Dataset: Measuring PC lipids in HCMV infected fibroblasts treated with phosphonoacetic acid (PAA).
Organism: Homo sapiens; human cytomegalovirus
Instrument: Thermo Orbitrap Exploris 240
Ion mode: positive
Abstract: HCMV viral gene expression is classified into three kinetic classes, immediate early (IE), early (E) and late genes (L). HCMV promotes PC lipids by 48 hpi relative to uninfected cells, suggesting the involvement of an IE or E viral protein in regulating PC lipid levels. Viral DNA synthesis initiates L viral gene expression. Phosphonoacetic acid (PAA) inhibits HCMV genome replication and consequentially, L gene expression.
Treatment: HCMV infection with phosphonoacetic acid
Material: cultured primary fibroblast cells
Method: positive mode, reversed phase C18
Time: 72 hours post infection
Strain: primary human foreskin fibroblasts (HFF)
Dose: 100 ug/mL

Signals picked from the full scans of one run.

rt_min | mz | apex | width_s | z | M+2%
10.25 | 969.8354 | 7.1e4 | 7 | - | -
10.25 | 451.3753 | 6.8e4 | 10 | - | -
10.25 | 719.4362 | 6.6e4 | 6 | - | -
10.27 | 1422.0170 | 1.1e5 | 10 | - | -
10.27 | 394.3463 | 6.8e4 | 6 | - | -
10.27 | 686.4389 | 6.5e4 | 18 | - | -
10.28 | 821.1900 | 8.9e4 | 10 | - | -
10.28 | 533.4393 | 8.6e4 | 14 | - | -
10.28 | 1469.9400 | 8.2e4 | 13 | - | -
10.28 | 211.1934 | 7.9e4 | 10 | - | -
10.30 | 698.6657 | 2.5e5 | 5 | - | -
10.30 | 740.7126 | 1.3e5 | 6 | 1 | -
10.30 | 624.8464 | 9.4e4 | 28 | - | -
10.30 | 642.6028 | 6.5e4 | 9 | - | -
10.30 | 452.3222 | 6.2e4 | 9 | - | -
10.32 | 1469.0199 | 1.6e5 | 17 | 1 | -
10.32 | 1427.9951 | 1.5e5 | 9 | 1 | -
10.32 | 729.6369 | 1.3e5 | 7 | - | -
10.32 | 1495.9521 | 8.3e4 | 8 | 1 | -
10.32 | 1452.9940 | 7.2e4 | 7 | - | -
10.32 | 914.7571 | 6.1e4 | 8 | - | -
10.33 | 724.6813 | 2.9e5 | 8 | 1 | -
10.33 | 766.7287 | 1.4e5 | 5 | 1 | -
10.33 | 808.7752 | 1.3e5 | 7 | 1 | -
10.33 | 1474.9793 | 8.3e4 | 13 | - | -
10.33 | 762.2187 | 7.6e4 | 21 | - | -
10.33 | 510.0520 | 6.9e4 | 22 | - | -
10.36 | 1445.0207 | 4.9e5 | 10 | 1 | -
10.36 | 1449.9755 | 3.0e5 | 9 | 1 | -
10.36 | 1471.9585 | 1.7e5 | 10 | 1 | -
10.36 | 1493.9427 | 1.5e5 | 9 | 1 | -
10.36 | 324.2468 | 6.9e4 | 18 | - | -
10.38 | 1434.0246 | 1.3e5 | 13 | - | -
10.38 | 560.8712 | 6.8e4 | 28 | - | -
10.41 | 805.5496 | 2.2e5 | 22 | - | -
10.41 | 1495.0368 | 8.0e4 | 13 | - | -
10.41 | 240.2322 | 7.5e4 | 46 | - | -
10.41 | 612.1820 | 6.2e4 | 10 | - | -
10.43 | 750.6968 | 2.0e5 | 5 | - | -
10.43 | 1476.9949 | 1.6e5 | 14 | - | -
10.43 | 751.6996 | 1.6e5 | 5 | - | -
10.43 | 952.7715 | 1.5e5 | 22 | - | -
10.43 | 834.7910 | 1.3e5 | 4 | - | -
10.43 | 882.7327 | 1.3e5 | 6 | - | -
10.43 | 1433.0221 | 1.1e5 | 12 | - | -
10.43 | 1437.9768 | 8.2e4 | 7 | 1 | -
10.43 | 733.5562 | 7.0e4 | 16 | - | -
10.44 | 682.4869 | 7.2e4 | 14 | - | -
10.44 | 1499.9881 | 6.1e4 | 8 | - | -
10.46 | 1448.9670 | 7.8e4 | 10 | - | -
10.46 | 700.2533 | 7.0e4 | 29 | - | -
10.48 | 1471.0366 | 2.2e5 | 13 | 1 | -
10.48 | 1496.0381 | 8.5e4 | 12 | - | -
10.48 | 379.9161 | 7.9e4 | 5 | - | -
10.48 | 762.2186 | 7.2e4 | 10 | - | -
10.48 | 251.1641 | 6.9e4 | 12 | - | -
10.49 | 1421.0205 | 2.7e5 | 9 | 1 | 43
10.51 | 294.9388 | 1.7e5 | 37 | - | -
10.51 | 1426.9799 | 1.5e5 | 13 | - | -
10.51 | 813.6576 | 1.1e5 | 5 | - | -
10.51 | 695.7214 | 7.1e4 | 22 | - | -
10.52 | 1403.9950 | 8.8e4 | 8 | 1 | -
10.52 | 266.2225 | 6.2e4 | 8 | - | -
10.54 | 582.8621 | 8.0e4 | 37 | - | -
10.56 | 207.1856 | 8.2e4 | 15 | - | -
10.57 | 1430.0114 | 2.9e5 | 9 | 1 | 40
10.57 | 1495.9570 | 1.8e5 | 9 | 1 | 52
10.57 | 712.4863 | 7.2e4 | 17 | - | -
10.59 | 1451.9918 | 6.6e5 | 10 | 1 | 43
10.59 | 1473.9750 | 2.8e5 | 11 | 1 | 72
10.59 | 908.2582 | 7.5e4 | 52 | - | -
10.59 | 220.2060 | 6.5e4 | 9 | - | -
10.60 | 978.7880 | 8.6e4 | 28 | 1 | -
10.60 | 492.8837 | 8.1e4 | 16 | - | -
10.60 | 544.1378 | 7.2e4 | 27 | - | -
10.60 | 614.4832 | 7.0e4 | 18 | - | -
10.60 | 238.1671 | 6.3e4 | 36 | - | -
10.62 | 632.6339 | 1.2e5 | 9 | 1 | -
10.62 | 562.4467 | 6.8e4 | 26 | - | -
10.64 | 928.7723 | 2.9e5 | 19 | 1 | -
10.64 | 306.2903 | 6.6e4 | 13 | - | -
10.65 | 289.2097 | 1.7e5 | 69 | - | -
10.65 | 559.4933 | 8.1e4 | 77 | - | -
10.65 | 1457.0307 | 8.1e4 | 14 | - | -
10.65 | 517.4465 | 7.0e4 | 24 | - | -
10.65 | 733.5560 | 6.7e4 | 5 | - | -
10.65 | 718.8377 | 6.7e4 | 17 | - | -
10.65 | 574.4467 | 6.2e4 | 11 | - | -
10.67 | 1497.0496 | 8.6e4 | 14 | 1 | -
10.67 | 512.4154 | 6.0e4 | 22 | - | -
10.68 | 1473.0517 | 3.2e5 | 12 | 1 | -
10.68 | 1499.9896 | 1.3e5 | 11 | 1 | -
10.68 | 1522.9762 | 7.5e4 | 9 | 1 | -
10.68 | 468.0050 | 7.1e4 | 9 | - | -
10.70 | 1478.0073 | 2.3e5 | 10 | 1 | -
10.70 | 558.4510 | 6.6e4 | 33 | - | -
10.73 | 726.6970 | 1.4e5 | 5 | - | -
10.73 | 575.1748 | 7.7e4 | 14 | - | -
10.73 | 485.4674 | 7.6e4 | 14 | - | -
10.73 | 249.1848 | 6.4e4 | 5 | - | -
10.75 | 279.0933 | 2.2e5 | 33 | - | -
10.75 | 1427.9926 | 7.9e4 | 7 | - | -
10.75 | 980.8036 | 7.9e4 | 13 | - | -
10.75 | 1466.0077 | 6.2e4 | 7 | 1 | -
10.76 | 453.3667 | 1.4e5 | 16 | - | -
10.76 | 352.8975 | 1.3e5 | 19 | - | -
10.76 | 1461.0544 | 8.6e4 | 10 | 1 | -
10.76 | 610.6244 | 7.8e4 | 39 | - | -
10.78 | 1423.0375 | 1.3e5 | 9 | 1 | -
10.78 | 794.7590 | 7.5e4 | 4 | - | -
10.78 | 594.6013 | 6.6e4 | 9 | - | -
10.80 | 954.7886 | 2.1e5 | 24 | 1 | -
10.80 | 1499.0680 | 1.2e5 | 11 | 1 | 55
10.80 | 824.7695 | 9.6e4 | 4 | - | -
10.81 | 740.6764 | 1.0e5 | 6 | - | -
10.81 | 384.3472 | 6.1e4 | 8 | - | -
10.83 | 752.7136 | 1.1e5 | 6 | - | -
10.83 | 1483.0392 | 6.7e4 | 12 | - | -
10.85 | 1455.0113 | 1.2e5 | 11 | 1 | -
10.85 | 1504.0198 | 9.6e4 | 21 | 1 | -
10.85 | 520.4357 | 8.2e4 | 66 | - | -
10.85 | 206.1903 | 7.8e4 | 93 | - | -
10.85 | 1451.0583 | 7.6e4 | 12 | - | -
10.86 | 444.4045 | 8.7e4 | 49 | - | -
10.88 | 536.1650 | 8.0e4 | 48 | - | -
10.88 | 687.2016 | 7.8e4 | 29 | - | -
10.88 | 626.2821 | 7.4e4 | 41 | - | -
10.89 | 237.1961 | 9.2e4 | 30 | - | -
10.89 | 808.7398 | 9.0e4 | 7 | - | -
10.89 | 491.3923 | 6.9e4 | 12 | - | -
10.91 | 1475.0677 | 3.3e5 | 11 | 1 | -
10.91 | 766.6919 | 1.9e5 | 8 | 1 | -
10.91 | 1502.0054 | 1.7e5 | 12 | 1 | -
10.91 | 850.7861 | 1.1e5 | 6 | 1 | -
10.91 | 1459.0462 | 8.5e4 | 10 | 1 | -
10.91 | 821.1901 | 7.3e4 | 36 | - | -
10.91 | 217.1071 | 7.2e4 | 21 | - | -
10.93 | 1480.0227 | 2.4e5 | 9 | 1 | 46
10.93 | 1523.9882 | 8.7e4 | 11 | 1 | -
10.96 | 575.1748 | 6.4e4 | 7 | - | -
10.97 | 1458.0424 | 9.2e4 | 11 | - | -
10.97 | 778.5894 | 9.1e4 | 45 | - | -
10.97 | 238.1672 | 6.8e4 | 16 | - | -
10.99 | 862.7851 | 8.4e4 | 11 | - | -
11.01 | 1350.3713 | 7.9e5 | 5 | - | -
11.01 | 792.7078 | 2.2e5 | 11 | 1 | -
11.01 | 700.6272 | 1.8e5 | 6 | - | -
11.01 | 784.7214 | 8.9e4 | 4 | - | -
11.01 | 468.3889 | 7.2e4 | 37 | - | -
11.02 | 834.7547 | 1.1e5 | 10 | - | -
11.02 | 210.1853 | 6.7e4 | 11 | - | -
11.02 | 733.5571 | 6.4e4 | 8 | - | -
11.04 | 544.1376 | 6.3e4 | 10 | - | -
11.07 | 876.8010 | 1.7e5 | 9 | - | -
11.07 | 300.0723 | 7.9e4 | 22 | - | -
11.09 | 577.4209 | 8.0e4 | 52 | - | -
11.10 | 896.7122 | 7.4e4 | 4 | - | -
11.10 | 582.8622 | 6.5e4 | 13 | - | -
11.10 | 804.6047 | 6.1e4 | 9 | - | -
11.13 | 212.2009 | 3.8e5 | 217 | - | -
11.13 | 780.7075 | 1.2e5 | 5 | - | -
11.13 | 453.4779 | 9.7e4 | 30 | - | -
11.13 | 789.6200 | 7.0e4 | 15 | - | -
11.13 | 842.7235 | 6.2e4 | 5 | - | -
11.13 | 485.4673 | 6.2e4 | 29 | - | -
11.15 | 239.2249 | 1.3e5 | 19 | - | -
11.15 | 439.4620 | 9.8e4 | 11 | - | -
11.15 | 860.7709 | 9.5e4 | 17 | 1 | -
11.15 | 467.4934 | 6.9e4 | 19 | - | -
11.17 | 705.4210 | 8.1e4 | 25 | - | -
11.17 | 205.0859 | 7.6e4 | 20 | - | -
11.17 | 354.8941 | 6.1e4 | 15 | - | -
11.18 | 612.1829 | 6.9e4 | 7 | - | -
11.18 | 760.8219 | 6.6e4 | 16 | - | -
11.20 | 651.8659 | 7.7e4 | 28 | - | -
11.20 | 306.2903 | 7.2e4 | 30 | - | -
11.20 | 838.8379 | 6.9e4 | 14 | - | -
11.20 | 862.6471 | 6.5e4 | 22 | - | -
11.21 | 819.7257 | 1.1e5 | 14 | - | -
11.21 | 982.8193 | 1.1e5 | 31 | - | -
11.21 | 592.4568 | 8.4e4 | 14 | - | -
11.21 | 712.4866 | 6.6e4 | 25 | - | -
11.23 | 251.1642 | 8.5e4 | 58 | - | -
11.23 | 806.7231 | 8.4e4 | 11 | - | -
11.23 | 813.6831 | 7.4e4 | 5 | - | -
11.23 | 492.1659 | 6.9e4 | 13 | - | -
11.25 | 863.6906 | 7.6e5 | 5 | 1 | 24
11.25 | 907.7288 | 7.3e5 | 6 | 1 | 23
11.25 | 885.6729 | 6.7e5 | 6 | 1 | 22
11.25 | 901.6461 | 3.2e5 | 5 | 1 | -
11.25 | 810.7545 | 2.3e5 | 5 | 1 | -
11.25 | 978.7905 | 1.7e5 | 4 | 1 | -
11.25 | 839.7887 | 1.1e5 | 4 | - | -
11.25 | 610.6246 | 8.0e4 | 8 | - | -
11.26 | 768.7074 | 5.0e5 | 5 | 1 | -
11.26 | 852.8015 | 3.0e5 | 5 | 1 | -
11.26 | 824.7711 | 1.6e5 | 5 | 1 | -
11.26 | 424.8968 | 1.1e5 | 19 | - | -
11.26 | 687.2016 | 1.1e5 | 50 | - | -
11.26 | 244.2270 | 8.9e4 | 33 | - | -
11.26 | 278.2454 | 8.5e4 | 13 | - | -
11.26 | 560.8712 | 8.4e4 | 55 | - | -
11.26 | 394.3465 | 7.8e4 | 41 | - | -
11.28 | 1424.3904 | 6.5e5 | 5 | - | -
11.28 | 818.7233 | 1.8e5 | 16 | - | -
11.28 | 518.3838 | 9.6e4 | 98 | - | -
11.28 | 324.2468 | 9.3e4 | 19 | - | -
11.28 | 733.4513 | 6.5e4 | 12 | - | -
11.30 | 626.2819 | 8.3e4 | 8 | - | -
11.30 | 384.3471 | 7.7e4 | 11 | - | -
11.31 | 512.4154 | 1.0e5 | 26 | - | -
11.31 | 517.4464 | 9.5e4 | 35 | - | -
11.33 | 872.6505 | 1.0e5 | 35 | - | -
11.34 | 878.8168 | 6.7e5 | 7 | 1 | 19
11.34 | 836.7703 | 6.3e5 | 7 | 1 | -
11.34 | 864.8003 | 4.3e5 | 9 | 1 | -
11.34 | 850.7857 | 4.0e5 | 8 | 1 | -
11.34 | 799.6782 | 1.8e5 | 7 | - | -
11.34 | 800.6824 | 1.5e5 | 5 | - | -
11.34 | 467.3824 | 9.6e4 | 32 | - | -
11.34 | 787.6045 | 7.1e4 | 14 | - | -
11.34 | 355.0697 | 7.0e4 | 14 | - | -
11.36 | 496.4195 | 6.0e4 | 19 | - | -
11.38 | 868.7392 | 1.2e5 | 6 | - | -
11.38 | 570.4574 | 1.1e5 | 39 | - | -
11.39 | 832.7384 | 1.0e5 | 13 | - | -
11.39 | 533.4392 | 7.0e4 | 26 | - | -
11.41 | 492.8836 | 8.9e4 | 13 | - | -
11.41 | 213.2042 | 8.0e4 | 46 | - | -
11.44 | 844.7390 | 2.0e5 | 9 | 1 | -
11.44 | 928.8320 | 1.2e5 | 13 | 1 | -
11.44 | 914.8167 | 7.8e4 | 6 | - | -
11.44 | 238.1024 | 6.7e4 | 9 | - | -
11.44 | 718.8380 | 6.2e4 | 6 | - | -
11.46 | 862.7857 | 6.3e5 | 9 | 1 | -
11.46 | 876.8010 | 4.1e5 | 10 | 1 | -
11.46 | 825.6941 | 2.3e5 | 8 | 1 | -
11.46 | 886.7852 | 9.0e4 | 13 | - | -
11.46 | 753.5678 | 8.9e4 | 23 | - | -
11.46 | 867.8198 | 6.5e4 | 6 | - | -
11.47 | 904.8324 | 6.9e5 | 10 | 1 | 25
11.47 | 890.8167 | 4.9e5 | 9 | 1 | -
11.47 | 894.7540 | 2.2e5 | 7 | 1 | -
11.47 | 782.7235 | 1.8e5 | 4 | - | -
11.47 | 978.8483 | 1.2e5 | 6 | 1 | -
11.47 | 936.8017 | 1.2e5 | 4 | - | -
11.47 | 544.1374 | 8.7e4 | 9 | - | -
11.47 | 850.6100 | 7.0e4 | 10 | - | -
11.47 | 900.8015 | 6.7e4 | 9 | - | -
11.49 | 240.2322 | 7.7e4 | 63 | - | -
11.49 | 394.3466 | 6.9e4 | 21 | - | -
11.49 | 468.0050 | 6.6e4 | 19 | - | -
11.50 | 730.6499 | 2.2e5 | 4 | 1 | -
11.50 | 592.4570 | 8.7e4 | 25 | - | -
11.50 | 783.5725 | 7.6e4 | 6 | - | -
11.50 | 596.6087 | 6.9e4 | 9 | - | -
11.50 | 556.2548 | 6.1e4 | 11 | - | -
11.52 | 688.6028 | 4.2e5 | 6 | 1 | 14
11.52 | 954.8481 | 1.7e5 | 8 | 1 | -
11.52 | 744.6646 | 1.0e5 | 4 | - | -
11.52 | 614.4826 | 7.4e4 | 12 | - | -
11.52 | 668.6938 | 6.6e4 | 16 | - | -
11.54 | 1499.4096 | 7.6e5 | 5 | 1 | 109
11.54 | 1498.4081 | 4.8e5 | 5 | - | -
11.54 | 870.7544 | 4.4e5 | 8 | 1 | -
11.54 | 912.8015 | 1.6e5 | 9 | 1 | -
11.54 | 772.6969 | 1.2e5 | 5 | - | -
11.54 | 582.8622 | 7.6e4 | 19 | - | -
11.55 | 851.7101 | 1.7e5 | 10 | - | -
11.55 | 893.8353 | 1.2e5 | 5 | - | -
11.55 | 835.2392 | 1.1e5 | 25 | - | -
11.55 | 1525.4220 | 1.0e5 | 4 | 1 | -
11.55 | 1004.8643 | 6.7e4 | 8 | - | -
11.57 | 808.7385 | 3.7e5 | 7 | 1 | -
11.57 | 916.8323 | 3.5e5 | 9 | - | -
11.57 | 902.8168 | 2.9e5 | 10 | 1 | -
11.57 | 920.7702 | 2.4e5 | 7 | 1 | -
11.57 | 590.4776 | 1.1e5 | 44 | - | -
11.57 | 867.6836 | 9.9e4 | 8 | - | -
11.57 | 926.8171 | 8.7e4 | 8 | - | -
11.57 | 941.8355 | 8.2e4 | 6 | - | -
11.57 | 236.1726 | 7.4e4 | 21 | - | -
11.57 | 800.5951 | 6.3e4 | 9 | - | -
11.58 | 888.8010 | 4.4e5 | 11 | 1 | -
11.58 | 488.8723 | 1.2e5 | 32 | - | -
11.58 | 906.2591 | 9.7e4 | 30 | - | -
11.58 | 468.3891 | 7.9e4 | 9 | - | -
11.60 | 930.8482 | 5.8e5 | 11 | 1 | -
11.60 | 643.5422 | 4.9e5 | 5 | 1 | -
11.60 | 680.6341 | 4.3e5 | 5 | 1 | -
11.60 | 708.6650 | 2.4e5 | 5 | 1 | -
11.60 | 694.6499 | 2.0e5 | 5 | 1 | -
11.60 | 447.3468 | 1.3e5 | 28 | - | -
11.60 | 952.8327 | 1.2e5 | 11 | - | -
11.60 | 712.4862 | 8.2e4 | 24 | - | -
11.62 | 722.6811 | 4.6e5 | 5 | 1 | -
11.62 | 638.5869 | 2.3e5 | 6 | 1 | -
11.62 | 981.8673 | 1.4e5 | 15 | - | -
11.62 | 852.7139 | 1.0e5 | 14 | - | -
11.62 | 778.5895 | 9.2e4 | 25 | - | -
11.63 | 549.2407 | 1.2e5 | 43 | - | -
11.63 | 700.2533 | 8.2e4 | 10 | - | -
11.63 | 304.2287 | 6.9e4 | 5 | - | -
11.65 | 939.8206 | 1.3e5 | 6 | - | -
11.65 | 422.3265 | 1.0e5 | 21 | - | -
11.65 | 209.0809 | 8.3e4 | 12 | - | -
11.65 | 901.7250 | 6.3e4 | 5 | - | -
11.66 | 834.7542 | 3.8e5 | 10 | 1 | 29
11.66 | 379.9164 | 1.2e5 | 48 | - | -
11.68 | 897.7732 | 3.2e5 | 16 | - | -
11.68 | 748.6970 | 2.0e5 | 9 | 1 | -
11.68 | 669.5579 | 1.3e5 | 7 | - | -
11.68 | 734.6812 | 1.1e5 | 8 | - | -
11.70 | 880.8324 | 8.6e5 | 6 | 1 | -
11.70 | 838.7858 | 7.4e5 | 6 | 1 | -
11.70 | 866.8119 | 5.9e5 | 13 | 1 | 15
11.70 | 852.8012 | 5.4e5 | 6 | 1 | 22
11.70 | 664.6029 | 4.0e5 | 9 | 1 | -
11.70 | 801.6936 | 3.1e5 | 5 | 1 | -
11.70 | 706.6498 | 2.6e5 | 7 | 1 | -
11.70 | 489.3128 | 1.2e5 | 14 | - | -
11.70 | 526.4309 | 1.1e5 | 43 | - | -
11.70 | 300.0722 | 1.0e5 | 35 | - | -
11.70 | 660.6143 | 1.0e5 | 35 | - | -
11.70 | 947.7886 | 9.8e4 | 5 | - | -
11.70 | 721.6684 | 9.2e4 | 8 | - | -
11.71 | 873.7732 | 5.5e5 | 18 | - | -
11.71 | 415.2724 | 2.5e5 | 206 | - | -
11.71 | 656.6338 | 1.9e5 | 4 | - | -
11.71 | 877.7255 | 1.6e5 | 15 | - | -
11.71 | 545.4395 | 7.8e4 | 19 | - | -
11.73 | 784.6965 | 7.9e5 | 5 | 1 | 20
11.73 | 619.5421 | 6.4e5 | 5 | 1 | -
11.73 | 735.5468 | 3.7e5 | 5 | - | -
11.73 | 562.4018 | 1.4e5 | 11 | - | -
11.73 | 654.3135 | 1.1e5 | 52 | - | -
11.73 | 562.4463 | 8.6e4 | 18 | - | -
11.74 | 741.6290 | 5.4e5 | 5 | 1 | -
11.74 | 720.6656 | 1.5e5 | 8 | - | -
11.74 | 946.7857 | 1.3e5 | 12 | - | -
11.74 | 577.4206 | 1.2e5 | 26 | - | -
11.74 | 884.7700 | 1.1e5 | 6 | - | -
11.74 | 423.3259 | 1.1e5 | 73 | - | -
11.74 | 497.3813 | 7.4e4 | 8 | - | -
11.78 | 1217.9874 | 1.3e5 | 5 | - | -
11.79 | 896.7694 | 4.9e5 | 7 | - | -
11.79 | 843.6835 | 3.9e5 | 7 | 1 | -
11.79 | 1572.4279 | 3.4e5 | 5 | - | -
11.79 | 860.7702 | 3.2e5 | 11 | 1 | -
11.79 | 201.2043 | 1.3e5 | 14 | - | -
11.79 | 920.8256 | 1.2e5 | 6 | - | -
11.79 | 719.4357 | 7.2e4 | 14 | - | -
11.81 | 1268.1265 | 8.5e5 | 5 | 1 | 43
11.81 | 1573.4288 | 6.1e5 | 6 | 1 | 106
11.81 | 661.5316 | 5.1e5 | 5 | 1 | -
11.81 | 386.3784 | 2.0e5 | 8 | - | -
11.81 | 1601.4420 | 1.7e5 | 4 | 1 | -
11.81 | 446.8876 | 1.6e5 | 47 | - | -
11.81 | 311.2344 | 1.0e5 | 42 | - | -
11.81 | 952.8329 | 9.7e4 | 5 | - | -
11.81 | 707.4912 | 9.4e4 | 16 | - | -
11.81 | 533.4388 | 8.5e4 | 8 | - | -
11.81 | 753.5683 | 8.1e4 | 6 | - | -
11.81 | 259.1904 | 6.8e4 | 11 | - | -
11.81 | 779.5927 | 6.5e4 | 9 | - | -
11.83 | 710.6808 | 7.5e5 | 7 | 1 | -
11.83 | 1035.8341 | 2.9e5 | 6 | 1 | -
11.83 | 893.6996 | 1.1e5 | 9 | - | -
11.83 | 488.8723 | 7.8e4 | 12 | - | -
11.84 | 746.6809 | 7.4e5 | 6 | 1 | -
11.84 | 695.5736 | 6.8e5 | 6 | 1 | -
11.84 | 760.6959 | 4.5e5 | 7 | - | -
11.84 | 761.6996 | 3.6e5 | 5 | - | -
11.84 | 910.7858 | 1.4e5 | 6 | - | -
11.84 | 453.3666 | 1.2e5 | 10 | - | -
11.84 | 515.8910 | 1.1e5 | 34 | - | -
11.84 | 591.4367 | 9.4e4 | 47 | - | -
11.86 | 819.5172 | 4.1e5 | 24 | - | -
11.86 | 914.8173 | 2.7e5 | 18 | 1 | -
11.86 | 821.5227 | 1.4e5 | 8 | - | -
11.86 | 439.4619 | 1.3e5 | 31 | - | -
11.86 | 738.5486 | 1.1e5 | 8 | - | -
11.86 | 878.7291 | 1.0e5 | 13 | - | -
11.86 | 510.0519 | 1.0e5 | 54 | - | -
11.86 | 230.2113 | 9.5e4 | 9 | - | -
11.87 | 872.7701 | 7.1e5 | 18 | - | -
11.87 | 978.8476 | 2.5e5 | 6 | 1 | -
11.87 | 927.7414 | 1.8e5 | 7 | 1 | -
11.87 | 699.2559 | 9.6e4 | 64 | - | -
11.87 | 610.6245 | 9.3e4 | 25 | - | -
11.89 | 869.6993 | 6.0e5 | 6 | 1 | -
11.89 | 1006.8786 | 3.1e5 | 8 | 1 | -
11.89 | 964.8322 | 3.0e5 | 6 | 1 | -
11.89 | 928.8323 | 2.6e5 | 12 | 1 | -
11.89 | 957.8668 | 2.6e5 | 17 | - | -
11.89 | 992.8635 | 2.2e5 | 5 | 1 | -
11.89 | 1244.0020 | 1.2e5 | 4 | 1 | -
11.91 | 946.8407 | 1.3e5 | 4 | - | -
11.91 | 590.4774 | 1.1e5 | 4 | - | -
11.91 | 533.4019 | 9.1e4 | 10 | - | -
